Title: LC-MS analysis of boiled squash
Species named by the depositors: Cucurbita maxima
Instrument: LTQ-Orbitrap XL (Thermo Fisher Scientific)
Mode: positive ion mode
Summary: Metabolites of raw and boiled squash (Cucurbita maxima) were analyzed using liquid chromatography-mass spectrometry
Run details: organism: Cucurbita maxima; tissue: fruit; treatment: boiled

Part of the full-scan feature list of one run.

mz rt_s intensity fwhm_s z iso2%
370.171 935 8.0e4 9 - -
360.132 937 1.9e5 7 1 -
350.144 937 1.4e5 7 1 -
355.100 937 1.4e5 9 - -
456.143 937 8.4e4 9 1 -
171.065 937 7.6e4 9 - -
284.170 937 5.9e4 9 - -
233.150 938 1.0e5 9 - -
267.144 938 1.0e5 9 - -
150.128 938 5.5e4 10 - -
189.123 940 2.1e5 9 - -
203.139 940 1.3e5 9 - -
281.159 940 9.7e4 7 1 -
119.107 940 6.8e4 7 - -
399.186 940 6.7e4 12 - -
693.281 940 6.6e4 9 1 -
710.308 940 6.0e4 9 - -
298.186 940 5.6e4 10 - -
424.254 942 1.2e5 7 1 -
568.166 942 7.8e4 9 1 -
209.154 942 7.5e4 7 - -
429.209 942 5.9e4 7 - -
389.217 942 5.5e4 7 - -
377.123 947 2.2e5 9 1 -
430.171 947 1.7e5 9 1 -
359.112 947 1.0e5 9 - -
413.144 947 8.4e4 9 1 -
674.259 949 8.6e4 7 - -
224.092 949 7.5e4 9 - -
144.066 949 7.1e4 17 - -
541.615 949 6.0e4 54 - -
584.205 949 5.8e4 9 - -
410.165 950 1.9e5 9 1 -
386.202 950 1.2e5 7 - -
413.130 952 5.5e4 9 - -
332.134 954 5.0e5 9 1 -
448.226 954 2.1e5 9 2 -
353.134 954 1.5e5 9 1 -
180.136 954 1.2e5 7 - -
247.129 956 2.8e5 7 1 -
229.155 956 6.3e4 17 - -
261.144 957 2.0e5 9 - -
184.618 957 8.7e4 7 - -
359.112 959 2.7e5 9 1 -
456.143 959 8.0e4 11 1 -
384.168 959 5.9e4 7 - -
384.186 961 4.1e5 7 1 -
450.197 961 2.5e5 9 1 -
146.118 963 2.9e5 9 - -
458.159 963 9.1e4 9 1 -
100.112 963 6.4e4 52 - -
548.255 966 9.8e4 9 1 -
466.155 966 9.1e4 9 - -
234.097 966 7.3e4 11 - -
212.600 968 7.0e4 7 - -
247.129 972 1.7e5 14 - -
439.182 972 1.2e5 7 1 -
353.134 972 1.1e5 9 1 -
158.003 975 2.4e5 115 - -
441.139 975 6.9e4 7 - -
458.166 975 6.5e4 7 1 -
423.128 975 6.3e4 9 - -
433.594 975 6.2e4 7 - -
582.239 977 3.0e5 7 1 -
587.194 977 1.1e5 7 - -
373.127 977 8.2e4 9 - -
420.223 981 3.0e5 7 1 -
223.133 981 2.1e5 7 1 -
284.207 981 1.7e5 9 1 -
385.185 981 1.5e5 7 1 -
403.196 981 1.4e5 9 1 -
425.178 981 1.1e5 9 - -
239.149 981 9.7e4 9 - -
408.745 981 7.9e4 10 2 -
256.175 981 7.5e4 7 - -
442.157 981 7.5e4 8 - -
375.126 982 3.2e5 8 1 -
307.102 982 2.6e5 8 1 -
398.202 982 1.4e5 8 - -
289.092 982 1.3e5 8 - -
353.144 982 9.2e4 8 - -
391.100 982 7.2e4 7 - -
145.050 984 3.1e5 186 - -
229.155 984 8.0e4 14 1 -
163.060 986 1.2e5 15 - -
466.171 986 7.6e4 7 1 -
414.233 987 1.3e5 9 1 -
786.165 987 7.6e4 7 - -
339.155 987 5.9e4 9 - -
295.102 989 2.9e5 9 1 -
391.157 989 2.0e5 9 1 -
397.170 989 8.7e4 9 - -
754.370 989 8.6e4 7 - -
261.108 989 8.5e4 9 - -
994.499 989 8.4e4 9 2 -
369.175 989 7.8e4 9 1 -
259.081 989 7.4e4 9 - -
759.326 989 7.2e4 7 - -
419.152 989 7.0e4 7 - -
389.119 989 6.5e4 7 - -
237.133 989 6.1e4 9 - -
407.131 989 6.1e4 9 - -
204.065 989 5.6e4 9 - -
400.182 991 1.2e5 7 - -
297.144 991 9.1e4 9 - -
683.229 991 8.5e4 7 - -
412.117 991 7.0e4 7 - -
378.139 991 6.4e4 9 - -
544.239 991 6.2e4 9 - -
253.118 992 2.3e5 9 1 -
353.134 994 1.7e5 10 1 -
396.186 994 1.0e5 8 1 -
367.150 996 1.2e5 15 1 -
299.094 997 2.7e5 8 1 24
490.210 997 2.7e5 8 1 -
136.061 997 1.2e5 8 - -
642.207 997 8.8e4 8 1 -
136.062 997 8.7e4 8 - -
590.244 997 6.0e4 6 1 -
361.128 1000 1.7e5 8 1 -
397.149 1000 7.8e4 8 - -
540.946 1002 4.8e5 135 - -
261.144 1002 1.2e5 8 - -
419.131 1002 7.7e4 8 - -
231.170 1002 6.3e4 8 - -
469.145 1004 8.2e4 7 - -
235.175 1005 1.1e5 79 - -
235.185 1007 1.4e5 34 - -
503.187 1007 8.4e4 9 - -
307.168 1011 1.5e5 12 1 -
1146.754 1011 1.5e5 139 - -
235.175 1011 1.3e5 33 - -
642.207 1011 9.9e4 7 - -
427.160 1011 9.7e4 9 - -
218.139 1011 7.2e4 9 - -
376.046 1011 5.6e4 28 1 -
223.108 1012 7.6e4 9 - -
690.297 1014 2.9e5 9 1 8
419.213 1014 1.2e5 9 1 -
329.138 1014 7.8e4 7 - -
379.136 1014 7.2e4 9 - -
347.149 1014 6.2e4 9 - -
388.175 1014 6.0e4 9 1 -
133.065 1018 2.0e5 5 - -
203.128 1020 8.1e4 7 - -
463.172 1021 1.1e5 7 - -
391.157 1021 1.0e5 7 1 -
441.190 1021 9.9e4 7 - -
441.175 1023 1.3e5 9 1 -
481.168 1023 9.3e4 9 - -
476.212 1025 3.3e5 9 1 -
708.344 1026 6.7e4 10 1 -
395.133 1028 7.3e4 8 1 -
398.202 1031 1.6e5 8 1 -
342.176 1031 7.3e4 6 - -
222.116 1033 1.3e5 8 - -
573.265 1033 1.2e5 8 1 -
644.132 1033 8.8e4 8 - -
536.778 1033 7.3e4 11 3 -
529.239 1033 6.3e4 8 - -
643.932 1033 6.2e4 11 - -
452.227 1033 6.1e4 6 3 -
585.265 1034 1.3e5 8 1 -
536.945 1034 7.6e4 8 - -
644.332 1034 5.8e4 12 - -
608.273 1036 1.3e5 9 - -
623.244 1037 4.4e5 6 1 -
206.095 1037 4.1e5 11 1 -
436.181 1037 1.8e5 7 1 -
645.229 1037 1.6e5 7 1 -
379.160 1037 1.5e5 9 1 -
233.059 1037 1.4e5 14 - -
419.152 1037 9.7e4 7 - -
397.170 1037 7.1e4 9 - -
1305.787 1037 6.5e4 7 1 38
607.286 1037 6.2e4 7 - -
931.356 1039 1.5e5 6 1 -
561.171 1039 1.3e5 7 1 -
235.175 1039 1.1e5 49 - -
295.129 1039 9.8e4 7 - -
677.255 1039 6.9e4 7 - -
405.118 1039 6.2e4 9 - -
615.255 1039 5.9e4 6 - -
107.049 1040 2.8e5 4 - -
727.266 1040 1.3e5 6 1 -
744.292 1040 9.7e4 9 1 -
427.196 1042 4.3e5 8 1 -
538.231 1042 1.7e5 8 1 -
467.188 1042 1.5e5 8 - -
247.133 1042 7.0e4 8 - -
374.108 1042 5.5e4 9 - -
445.207 1043 2.4e5 8 - -
231.170 1043 1.4e5 8 - -
187.144 1043 1.2e5 6 - -
328.233 1043 8.0e4 8 - -
300.201 1045 1.2e5 8 - -
213.091 1047 4.4e5 6 - -
827.295 1047 2.1e5 8 1 8
429.139 1047 1.9e5 6 - -
1011.434 1047 1.3e5 10 1 16
221.057 1047 1.2e5 8 2 -
135.102 1047 1.2e5 10 - -
369.165 1047 9.7e4 8 - -
422.133 1047 9.6e4 8 2 -
623.209 1047 9.1e4 6 2 -
537.196 1047 8.8e4 6 - -
269.102 1047 8.3e4 8 - -
829.271 1047 8.2e4 8 - -
473.123 1047 8.1e4 8 1 -
420.198 1047 7.2e4 8 - -
420.171 1047 6.8e4 10 1 -
446.202 1047 6.7e4 6 - -
671.255 1047 6.1e4 6 - -
1213.070 1047 5.9e4 8 2 -
241.107 1047 5.5e4 8 - -
822.339 1048 4.6e5 8 1 8
441.115 1048 2.8e5 10 1 6
1011.492 1048 2.6e5 8 2 -
281.113 1048 1.8e5 10 1 -
683.266 1048 1.1e5 6 - -
464.212 1048 9.4e4 8 1 -
462.197 1048 8.9e4 8 - -
503.084 1048 7.6e4 8 - -
808.324 1048 5.7e4 6 - -
406.171 1050 3.0e5 8 1 -
424.254 1050 3.0e5 6 1 -
167.070 1050 7.5e4 8 - -
389.217 1050 5.6e4 6 - -
227.164 1050 5.5e4 6 - -
241.143 1053 2.6e5 9 1 -
425.178 1053 2.4e5 9 1 -
205.122 1053 1.6e5 9 - -
215.139 1053 1.1e5 7 - -
590.244 1053 1.0e5 7 1 -
385.185 1053 9.4e4 9 - -
448.254 1053 7.7e4 9 - -
279.134 1053 5.8e4 7 - -
588.825 1055 9.4e4 9 2 -
589.076 1055 9.1e4 9 - -
538.231 1055 8.4e4 9 - -
193.122 1055 8.1e4 7 - -
368.156 1055 7.5e4 9 - -
510.160 1057 5.7e4 9 - -
490.210 1058 2.9e5 7 1 -
346.149 1058 1.6e5 9 - -
504.226 1060 2.0e5 7 1 -
187.144 1060 6.0e4 7 - -
163.075 1062 2.9e5 9 1 -
360.165 1062 1.5e5 9 1 -
365.121 1062 1.1e5 7 - -
131.049 1062 1.1e5 9 - -
186.076 1062 9.8e4 11 - -
158.081 1062 6.2e4 9 - -
163.096 1065 2.1e5 5 1 -
365.196 1065 7.1e4 9 - -
794.327 1065 6.5e4 7 1 -
403.157 1067 1.1e5 16 - -
406.243 1067 9.9e4 9 - -
222.076 1067 8.3e4 7 - -
520.202 1067 8.0e4 7 - -
323.074 1067 7.7e4 9 - -
325.149 1069 4.8e5 7 1 -
361.139 1069 4.3e5 7 1 -
347.131 1069 3.5e5 9 1 -
318.118 1069 1.8e5 9 1 -
117.091 1069 1.8e5 7 - -
175.148 1069 1.5e5 9 - -
370.207 1069 1.3e5 9 - -
139.039 1069 1.1e5 9 - -
353.196 1069 9.5e4 9 - -
666.318 1069 6.3e4 7 - -
301.092 1069 6.3e4 9 - -
351.166 1071 2.9e5 9 1 -
367.211 1071 2.2e5 9 1 -
752.334 1071 1.7e5 7 - -
369.154 1071 1.1e5 9 1 -
349.201 1071 7.1e4 9 - -
236.678 1071 6.1e4 5 - -
411.165 1071 6.0e4 7 - -
821.323 1072 4.5e5 7 1 -
428.191 1072 4.3e5 9 1 -
357.133 1072 3.2e5 7 1 -
1015.494 1072 1.7e5 7 2 -
347.149 1072 1.3e5 7 1 -
329.138 1072 1.2e5 7 1 -
564.301 1072 1.1e5 9 - -
808.360 1072 7.8e4 9 1 -
404.191 1072 6.2e4 9 - -
201.147 1072 6.0e4 5 - -
311.128 1072 5.9e4 9 - -
457.112 1074 1.3e5 11 1 -
295.102 1074 1.3e5 14 - -
365.712 1074 8.3e4 9 - -
365.462 1074 7.9e4 9 2 -
426.233 1074 6.3e4 14 - -
439.217 1076 3.9e5 9 1 -
785.406 1076 1.5e5 7 1 -
803.418 1076 1.2e5 7 1 -
456.244 1076 1.0e5 9 - -
378.043 1076 9.9e4 16 - -
561.290 1076 6.8e4 9 - -
235.170 1076 6.6e4 14 - -
298.092 1076 6.0e4 7 - -
456.172 1078 4.7e5 9 1 -
596.328 1078 2.9e5 9 1 -
235.175 1078 1.7e5 82 - -
319.151 1078 1.6e5 9 - -
234.134 1078 9.9e4 9 1 -
601.283 1078 7.4e4 11 - -
676.275 1079 2.2e5 9 1 -
400.217 1079 6.9e4 9 - -
235.187 1081 1.0e5 16 1 -
524.176 1081 9.7e4 9 1 -
474.218 1081 9.3e4 9 - -
702.297 1083 1.1e5 7 - -
219.101 1083 9.3e4 7 - -
369.166 1083 7.9e4 9 - -
707.297 1083 6.1e4 9 - -
427.157 1085 2.9e5 9 1 -
365.196 1085 1.1e5 7 - -
562.286 1085 1.1e5 9 1 -
313.143 1087 3.3e5 9 1 -
372.180 1087 2.3e5 9 1 -
331.154 1087 2.0e5 9 1 -
495.222 1087 1.9e5 9 1 -
325.092 1087 1.7e5 9 - -
657.275 1087 1.7e5 9 1 -
679.257 1087 1.1e5 9 1 -
379.139 1087 9.0e4 7 - -
414.176 1087 6.3e4 7 - -
724.296 1087 6.2e4 7 - -
295.129 1088 4.9e5 7 1 -
317.120 1088 3.3e5 9 1 -
295.138 1088 3.1e5 9 1 -
439.157 1088 2.2e5 9 1 -
399.165 1088 2.2e5 9 1 -
434.202 1088 2.1e5 7 1 -
291.156 1088 1.3e5 9 - -
237.112 1088 8.3e4 11 - -
506.223 1088 7.0e4 7 - -
370.171 1088 5.9e4 7 - -
340.196 1088 5.7e4 7 - -
548.306 1090 4.7e5 7 1 -
333.206 1090 2.1e5 7 1 -
383.206 1090 1.1e5 9 1 -
553.261 1090 9.1e4 9 1 -
225.148 1092 1.9e5 9 1 -
349.201 1094 9.9e4 7 - -
564.301 1094 8.2e4 9 1 -
344.228 1095 1.3e5 9 1 -
408.180 1097 2.3e5 9 1 -
439.731 1097 7.7e4 7 - -
187.133 1099 2.5e5 7 1 -
367.196 1099 1.8e5 7 1 -
384.223 1099 1.3e5 7 - -
205.143 1099 9.1e4 7 - -
389.178 1099 7.9e4 7 - -
301.119 1101 1.8e5 9 1 -
433.134 1101 1.5e5 9 1 -
324.195 1101 9.3e4 9 - -
235.187 1101 9.0e4 9 - -
279.137 1103 3.8e5 9 1 -
149.074 1103 1.7e5 9 - -
261.127 1103 7.7e4 9 - -
235.172 1103 6.4e4 20 - -
676.354 1104 1.1e5 7 1 -
278.197 1104 1.1e5 7 - -
344.134 1106 1.9e5 7 1 -
554.150 1106 7.2e4 7 - -
147.044 1106 6.1e4 9 - -
217.155 1106 5.8e4 9 - -
262.118 1106 5.7e4 9 - -
331.190 1106 5.6e4 9 - -
648.324 1108 3.2e5 9 2 -
211.133 1108 1.8e5 7 - -
408.223 1108 1.5e5 7 1 -
391.196 1108 6.0e4 7 - -
269.102 1112 2.2e5 7 1 -
448.181 1112 2.0e5 7 1 -
453.136 1112 1.7e5 9 - -
222.076 1112 1.3e5 8 - -
623.059 1112 7.8e4 7 2 -
401.155 1112 7.2e4 7 - -
584.255 1112 5.9e4 9 - -
408.180 1113 1.1e5 7 - -
425.142 1115 4.9e5 8 1 -
295.102 1115 3.9e5 8 1 -
822.339 1115 3.8e5 6 1 -
145.050 1115 3.4e5 29 - -
448.217 1115 2.7e5 8 1 -
1011.434 1115 2.3e5 8 1 19
827.295 1115 2.0e5 8 1 -
1011.491 1115 1.7e5 8 2 -
441.115 1115 1.4e5 8 1 -
403.160 1115 1.2e5 8 - -
383.206 1115 1.2e5 6 - -
221.057 1115 1.0e5 8 - -
462.197 1115 9.3e4 8 - -
496.204 1115 8.8e4 8 - -
623.310 1115 8.4e4 8 - -
